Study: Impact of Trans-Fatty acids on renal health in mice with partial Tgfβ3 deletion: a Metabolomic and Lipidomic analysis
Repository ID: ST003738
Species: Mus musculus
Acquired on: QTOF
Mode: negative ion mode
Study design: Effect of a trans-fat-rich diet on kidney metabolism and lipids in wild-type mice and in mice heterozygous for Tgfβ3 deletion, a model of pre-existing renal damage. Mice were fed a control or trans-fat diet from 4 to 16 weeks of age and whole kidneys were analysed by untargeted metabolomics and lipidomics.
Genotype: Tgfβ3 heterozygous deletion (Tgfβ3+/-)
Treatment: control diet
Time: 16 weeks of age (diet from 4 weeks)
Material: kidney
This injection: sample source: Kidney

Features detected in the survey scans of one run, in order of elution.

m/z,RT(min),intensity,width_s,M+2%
931.431,13.20,1.0e3,15,-
892.086,13.22,2.4e3,84,-
812.540,13.22,2.0e3,21,-
874.151,13.22,1.5e3,106,-
688.492,13.23,4.1e3,20,-
166.866,13.23,1.5e3,75,-
473.400,13.23,1.0e3,59,-
813.490,13.25,1.4e3,22,-
201.896,13.25,1.2e3,117,-
160.842,13.27,1.2e3,62,-
789.534,13.28,1.4e3,37,-
818.565,13.28,1.2e3,17,-
900.567,13.28,1.1e3,51,-
751.583,13.30,2.8e3,22,-
893.086,13.30,1.8e3,91,-
927.519,13.30,1.3e3,23,-
57.951,13.30,9.7e2,14,-
607.041,13.32,2.4e3,245,-
221.025,13.32,2.2e3,161,-
198.892,13.32,1.0e3,69,-
942.547,13.33,2.5e3,25,-
877.542,13.33,1.8e3,9,-
180.918,13.35,1.1e3,21,-
652.475,13.42,3.8e3,12,-
679.431,13.42,1.6e3,11,-
895.591,13.42,1.6e3,10,-
821.537,13.42,1.5e3,25,-
663.368,13.42,1.4e3,11,-
664.448,13.43,3.2e3,13,64
661.370,13.43,1.8e3,11,-
749.414,13.43,1.4e3,13,-
878.530,13.43,1.1e3,13,-
650.498,13.45,3.9e3,19,-
626.474,13.45,1.2e3,9,-
896.081,13.45,1.2e3,75,-
894.083,13.47,2.2e3,70,-
822.559,13.47,1.6e3,19,-
126.936,13.47,1.3e3,152,-
176.950,13.48,1.2e3,77,-
150.963,13.48,1.1e3,19,-
828.482,13.50,2.0e3,17,-
310.965,13.52,2.1e3,241,-
952.105,13.52,1.1e3,75,-
117.931,13.52,1.1e3,16,-
954.102,13.52,1.0e3,56,-
681.059,13.53,2.0e3,249,-
785.549,13.53,9.7e2,14,-
608.038,13.55,1.8e3,210,-
791.589,13.55,1.5e3,7,-
962.132,13.55,1.5e3,47,70
243.890,13.55,1.4e3,100,-
209.928,13.55,1.3e3,94,-
1112.729,13.55,1.3e3,8,-
896.543,13.55,1.2e3,19,-
953.495,13.55,9.7e2,31,-
761.581,13.57,4.1e3,16,-
798.562,13.57,1.5e3,13,-
847.535,13.57,1.1e3,18,-
221.975,13.57,1.1e3,7,-
68.996,13.57,1.0e3,21,-
804.478,13.58,3.9e3,14,-
680.058,13.58,3.7e3,249,-
927.424,13.58,1.2e3,27,-
912.514,13.58,1.2e3,50,-
948.151,13.58,1.0e3,61,-
773.534,13.60,3.1e3,17,-
906.110,13.60,1.2e3,93,-
140.900,13.60,1.1e3,35,-
882.424,13.62,1.4e3,14,-
838.558,13.62,1.2e3,23,-
990.029,13.63,2.3e3,11,-
1054.521,13.63,2.0e3,12,-
814.554,13.63,1.2e3,16,-
976.424,13.65,2.1e3,12,-
1013.525,13.65,2.1e3,16,-
1109.472,13.65,1.7e3,21,-
924.487,13.65,1.1e3,21,-
896.481,13.65,1.1e3,31,-
907.430,13.67,4.1e3,13,-
892.465,13.67,1.6e3,13,46
966.470,13.67,1.5e3,17,-
908.519,13.67,1.3e3,8,-
1064.476,13.68,2.7e3,17,49
253.919,13.68,2.6e3,150,-
1048.500,13.68,1.5e3,32,-
1132.463,13.68,1.4e3,16,-
975.417,13.68,1.2e3,13,-
860.477,13.68,1.2e3,6,-
1037.490,13.68,1.0e3,14,-
1116.488,13.68,9.7e2,8,-
869.546,13.70,1.9e3,15,-
744.497,13.70,1.6e3,25,-
922.485,13.70,1.4e3,55,-
1177.459,13.70,1.1e3,36,-
837.552,13.70,1.0e3,13,-
902.529,13.72,3.3e3,19,27
936.511,13.72,1.3e3,19,-
935.524,13.72,1.1e3,11,-
1095.493,13.72,1.1e3,16,-
110.984,13.73,2.2e3,62,-
